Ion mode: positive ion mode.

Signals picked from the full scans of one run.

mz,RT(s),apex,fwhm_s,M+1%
117.933,209,1.1e1,3,-
114.965,210,8.1e0,6,-
757.172,211,1.0e1,5,-
141.959,212,4.4e1,12,-
110.021,212,9.0e0,3,-
116.981,212,7.1e0,6,-
169.978,212,1.0e1,6,-
130.158,213,1.0e1,4,-
112.021,213,9.1e0,4,-
127.076,214,3.5e1,3,-
595.295,214,1.5e1,4,-
143.964,214,7.1e0,2,-
163.096,214,1.9e1,3,-
115.964,215,1.4e1,5,-
128.949,215,3.7e1,5,-
112.956,215,9.1e0,3,-
635.065,217,2.8e1,4,-
693.079,218,3.2e1,3,-
339.551,218,9.1e0,4,-
111.977,219,1.4e1,6,-
439.183,219,1.6e1,5,-
177.054,220,4.2e1,5,-
468.102,221,1.3e1,2,-
141.961,221,4.9e1,5,-
449.105,221,4.5e1,3,-
625.130,221,7.1e0,3,-
293.110,222,1.8e1,4,-
128.953,222,3.7e1,9,-
452.154,222,7.4e0,4,-
130.968,223,4.8e1,17,-
401.155,223,2.8e1,4,-
115.966,223,1.0e1,6,-
147.049,223,9.1e0,5,-
102.017,224,1.3e1,8,-
112.958,225,8.8e0,2,-
158.002,226,3.0e1,14,-
186.959,227,2.9e1,10,-
158.006,227,2.1e1,5,-
111.984,227,1.6e1,7,-
100.507,227,9.1e0,3,-
110.015,227,1.2e1,13,-
436.179,227,8.1e0,5,-
265.152,228,5.1e1,3,-
111.022,228,2.7e1,11,-
597.151,228,4.3e1,3,-
675.092,229,2.1e1,3,-
924.642,229,1.7e1,4,-
604.139,229,1.1e1,8,-
143.958,229,7.0e0,5,-
680.066,230,3.4e1,5,-
681.063,230,3.2e1,5,-
338.549,230,2.8e1,7,-
584.766,230,9.1e0,6,-
171.996,230,7.1e0,5,-
583.361,230,1.4e1,5,-
111.019,231,2.9e1,22,-
112.955,232,1.0e1,6,-
603.124,232,4.7e1,6,-
1215.170,232,3.5e1,3,-
609.100,232,2.3e1,4,-
634.553,232,1.5e1,3,-
461.100,232,1.3e1,4,-
102.012,232,1.0e1,6,-
597.143,233,3.4e1,4,-
651.096,233,6.4e0,5,-
1198.197,233,3.6e1,2,-
708.049,233,1.6e1,4,-
585.133,233,1.5e1,4,-
102.092,233,1.4e1,5,-
659.083,233,1.1e1,4,-
154.967,233,6.3e0,6,-
114.975,233,6.1e0,4,-
1182.211,234,3.8e1,3,-
619.080,234,3.3e1,4,-
1693.414,234,1.3e1,2,-
636.083,234,1.7e1,3,-
110.019,234,8.1e0,5,-
723.087,235,4.5e1,3,-
145.929,235,1.2e1,5,-
666.079,236,4.8e1,4,-
1276.222,236,4.1e1,3,-
556.583,236,6.5e0,4,-
450.103,237,5.3e1,3,-
545.031,237,3.3e1,4,-
625.143,237,2.2e1,3,-
333.037,237,1.9e1,4,-
696.039,237,8.8e0,3,-
757.202,238,4.9e1,4,-
640.272,238,2.3e1,2,-
111.021,239,2.5e1,7,-
291.171,239,3.8e1,2,-
130.968,240,4.4e1,9,-
111.982,240,1.5e1,5,-
114.971,240,9.2e0,5,-
111.017,241,2.9e1,2,-
442.127,241,2.5e1,2,-
100.509,241,1.2e1,7,-
191.146,242,3.2e1,2,-
632.632,242,1.9e1,3,-
263.132,242,1.5e1,2,-
632.288,242,7.1e0,5,-
143.047,242,7.1e0,8,-
209.158,242,5.1e1,3,-
128.953,242,4.6e1,18,-
158.002,242,2.6e1,7,-
403.256,243,6.1e0,4,-
169.979,244,1.0e1,4,-
111.988,244,8.2e0,3,-
142.964,244,7.1e0,3,-
619.059,245,3.0e1,2,-
451.124,245,2.1e1,4,-
186.959,245,2.1e1,3,-
701.091,246,4.9e1,3,-
182.968,246,1.3e1,4,-
613.153,246,1.1e1,4,-
184.985,246,9.1e0,3,-
436.015,247,4.2e1,4,-
479.027,247,2.1e1,4,-
194.505,247,1.0e1,3,-
185.502,247,7.1e0,2,-
377.014,247,9.3e0,4,-
471.078,248,1.6e1,3,-
431.093,248,5.2e1,2,-
117.940,248,8.2e0,4,-
151.040,249,4.2e1,4,-
481.088,249,1.6e1,3,-
111.016,249,1.8e1,4,-
112.020,249,1.1e1,13,-
114.972,249,6.1e0,4,-
158.001,250,2.8e1,8,-
956.121,250,2.3e1,5,-
567.649,250,3.2e1,3,-
588.145,250,1.8e1,3,-
141.047,250,1.0e1,3,-
1185.230,251,2.9e1,3,-
1695.446,251,2.7e1,3,-
900.613,251,1.5e1,3,-
666.073,251,1.2e1,4,-
102.091,251,1.0e1,8,-
310.040,251,2.5e1,3,-
604.086,251,1.2e1,3,-
611.161,252,3.8e1,5,-
573.594,252,7.1e0,4,-
181.047,252,5.2e1,4,-
664.052,252,2.9e1,3,-
155.068,252,1.3e1,3,-
612.159,253,1.6e1,4,-
156.967,253,1.1e1,3,-
100.508,253,8.1e0,9,-
757.210,254,3.4e1,5,-
130.966,254,4.7e1,15,-
111.983,255,1.6e1,12,-
102.009,255,1.3e1,4,-
128.952,256,4.7e1,6,-
110.018,256,1.5e1,8,-
653.076,257,1.6e1,3,-
633.117,258,3.2e1,3,-
1836.367,258,2.6e1,3,-
946.154,258,2.0e1,3,-
599.477,258,1.3e1,3,-
529.040,258,3.6e1,3,-
325.036,258,2.7e1,3,-
620.114,258,9.1e0,3,-
651.075,259,4.2e1,3,-
594.629,259,2.5e1,3,-
102.016,259,1.2e1,5,-
536.225,259,2.3e1,2,-
339.071,260,3.2e1,6,-
156.977,260,1.1e1,4,-
141.961,260,3.5e1,5,-
130.006,260,1.3e1,4,-
338.076,260,1.3e1,4,-
141.958,261,3.5e1,7,-
186.962,261,2.4e1,6,-
100.508,261,1.0e1,5,-
158.006,262,2.7e1,5,-
102.013,262,1.5e1,3,-
128.955,262,4.8e1,8,-
611.163,262,2.8e1,8,-
579.173,262,2.0e1,4,-
818.190,262,7.1e0,4,-
171.995,263,1.2e1,5,-
115.967,263,1.1e1,7,-
117.964,263,6.1e0,3,-
105.035,264,3.0e1,3,-
197.077,264,2.6e1,3,-
518.219,264,1.7e1,5,-
664.080,264,3.3e1,3,-
337.057,264,2.8e1,4,-
433.119,264,2.3e1,5,-
771.194,265,3.9e1,3,-
755.183,265,2.8e1,4,-
779.159,265,2.1e1,5,-
426.028,265,8.1e0,4,-
112.964,265,7.3e0,3,-
785.167,265,3.1e1,5,-
484.243,265,1.5e1,3,-
465.124,265,9.1e0,4,-
1303.240,266,5.1e1,4,-
1465.278,266,3.4e1,3,-
842.134,266,1.6e1,3,-
841.119,266,4.2e1,3,-
1304.259,266,2.9e1,4,-
678.570,266,1.3e1,3,-
130.008,267,1.3e1,5,-
112.955,267,7.1e0,3,-
579.162,267,5.2e1,6,-
468.236,268,3.6e1,3,-
158.002,268,3.1e1,12,-
159.966,268,1.1e1,2,-
112.015,269,2.0e1,6,-
736.735,269,2.4e1,3,-
580.165,269,1.6e1,4,-
141.961,270,4.2e1,6,-
186.955,270,3.3e1,10,-
515.564,271,1.1e1,3,-
169.974,272,8.1e0,6,-
653.118,272,4.6e1,3,-
141.957,272,4.4e1,5,-
716.130,272,2.1e1,4,-
594.155,272,1.0e1,5,-
143.956,274,7.1e0,5,-
112.957,274,1.0e1,4,-
757.180,275,4.9e1,5,-
102.088,275,1.4e1,4,-
100.509,276,1.0e1,10,-
112.019,277,1.5e1,3,-
115.964,277,1.4e1,13,-
756.295,277,1.3e1,3,-
130.007,277,1.3e1,6,-
158.004,277,3.3e1,9,-
356.225,278,1.9e1,2,-
611.155,278,1.6e1,3,-
102.091,278,1.5e1,13,-
115.969,278,1.1e1,5,-
139.991,279,6.2e0,4,-
561.140,279,7.1e0,3,-
358.141,280,5.5e1,4,-
669.157,280,4.7e1,3,-
102.014,280,1.5e1,7,-
100.506,280,1.1e1,6,-
521.190,280,2.4e1,3,-
670.150,280,1.2e1,4,-
112.015,280,1.1e1,3,-
468.229,281,2.6e1,4,-
609.171,281,2.5e1,3,-
789.208,281,1.5e1,5,-
607.155,281,1.1e1,4,-
597.142,281,1.0e1,5,-
158.000,281,2.6e1,7,-
756.174,281,9.1e0,3,-
114.971,282,1.1e1,5,-
143.037,282,7.1e0,7,-
596.170,283,2.5e1,10,-
110.019,283,1.3e1,13,-
111.987,283,1.3e1,4,-
148.050,283,1.2e1,3,-
557.161,284,2.3e1,3,-
316.041,284,1.1e1,5,-
625.174,285,2.6e1,5,-
699.056,285,1.1e1,4,-
735.893,285,1.0e1,4,-
374.138,285,7.1e0,3,-
595.164,286,5.3e1,6,-
102.015,286,1.6e1,4,-
115.962,287,1.7e1,3,-
479.121,287,3.3e1,5,-
112.953,287,8.1e0,5,-
115.967,288,1.1e1,3,-
141.960,289,5.1e1,16,-
186.957,289,3.4e1,7,-
100.508,289,9.1e0,3,-
114.976,289,1.4e1,4,-
577.150,290,4.3e1,17,-
428.071,291,2.7e1,3,-
815.206,292,2.8e1,3,57
839.167,292,2.2e1,4,-
857.132,292,2.0e1,4,-
840.150,292,1.4e1,3,-
774.629,292,4.4e1,4,-
147.044,292,4.3e1,3,-
812.668,292,2.1e1,3,-
110.020,292,1.3e1,3,-
826.118,293,4.1e1,5,-
795.113,293,3.9e1,5,-
824.612,293,1.6e1,4,-
1263.322,293,1.5e1,3,-
790.183,293,9.5e0,5,-
177.054,294,5.2e1,6,-
1594.332,294,4.5e1,4,114
827.127,294,4.5e1,4,-
770.187,294,4.0e1,4,-
648.068,294,3.7e1,5,-
413.065,294,3.4e1,3,-
649.074,294,3.3e1,3,-
914.095,294,1.0e1,4,-
414.068,294,1.7e1,5,-
130.007,295,1.5e1,9,-
159.965,295,1.0e1,4,-
595.164,297,5.3e1,7,-
569.161,297,9.1e0,4,-
186.958,297,2.8e1,8,-
112.016,297,1.5e1,13,-
169.976,298,1.6e1,9,-
156.972,298,1.2e1,7,-
102.092,299,1.0e1,5,-
128.952,299,4.6e1,29,-
624.266,299,2.3e1,5,-
801.202,300,3.3e1,4,-
158.005,300,3.0e1,12,-
102.013,300,1.6e1,9,-
141.960,300,4.7e1,17,-
145.935,301,1.4e1,6,-
690.182,301,1.0e1,3,-
156.964,301,1.0e1,5,-
111.987,302,1.6e1,5,-
112.012,302,1.5e1,4,-
356.124,302,7.1e0,4,-
209.146,303,2.0e1,4,-
565.132,303,1.3e1,4,-
159.969,303,8.1e0,3,-
595.147,303,3.7e1,4,-
493.127,303,1.9e1,3,-
182.977,304,1.1e1,5,-
655.179,304,4.8e1,3,-
114.973,304,7.1e0,4,-
186.956,305,3.5e1,4,-
143.043,305,8.1e0,4,-
560.171,305,7.6e0,3,-
128.955,305,3.9e1,4,-
130.012,305,1.5e1,5,-
115.967,306,1.3e1,9,-
467.036,306,7.1e0,2,-
111.984,306,2.1e1,6,-
100.512,307,8.1e0,3,-
795.083,307,7.1e0,3,-
186.952,307,3.0e1,5,-
169.978,307,1.1e1,10,-
154.997,308,1.7e1,2,-
594.270,308,3.5e1,9,-
552.250,308,1.7e1,5,-
569.185,309,2.0e1,3,-
596.152,309,1.5e1,6,-
130.006,309,1.6e1,10,-
110.017,310,1.6e1,9,-
128.951,311,4.1e1,8,-
824.112,311,1.3e1,5,-
159.966,311,1.1e1,4,-
241.884,311,1.0e1,6,-
639.193,311,3.3e1,5,-
477.291,312,2.4e1,3,-
130.010,312,1.7e1,5,-
141.960,313,5.2e1,9,-
116.978,313,7.1e0,9,-
112.017,313,2.0e1,10,-
111.982,314,2.1e1,7,-
357.138,314,1.9e1,4,-
143.044,314,8.1e0,6,-
130.968,315,5.1e1,10,-
209.159,315,9.1e0,4,-
112.956,315,7.1e0,4,-
391.189,315,8.1e0,6,-
123.045,315,7.8e0,4,-
102.093,316,1.4e1,3,-
159.970,316,1.0e1,3,-
158.002,316,3.1e1,16,-
110.020,316,1.2e1,5,-
143.961,317,9.9e0,3,-
100.508,317,1.2e1,11,-
186.958,318,3.7e1,11,-
149.030,318,1.5e1,4,-
590.080,318,2.2e1,5,-
154.989,318,1.2e1,3,-
741.195,318,1.0e1,4,-
493.352,318,1.0e1,4,-
525.120,319,3.7e1,3,-
757.192,319,3.3e1,3,-
497.123,319,2.9e1,4,-
523.248,319,1.5e1,2,-
1501.360,319,9.1e0,3,-
186.954,319,2.6e1,3,-
829.169,320,3.0e1,3,63
469.038,320,2.1e1,5,-
154.995,320,1.3e1,3,-
171.992,321,1.4e1,5,-
115.966,321,1.7e1,6,-
520.221,322,2.4e1,2,-
801.226,323,1.3e1,6,-
331.074,323,1.3e1,3,-
102.013,324,1.6e1,7,-
835.269,325,2.8e1,3,-
100.507,325,1.2e1,15,-
520.236,326,4.6e1,5,-
143.043,326,8.6e0,3,-
112.958,327,1.2e1,5,-
114.968,327,1.8e1,6,-
143.960,328,1.3e1,6,-
720.214,328,2.0e1,3,-
115.967,328,2.0e1,8,-
139.990,328,9.2e0,4,-
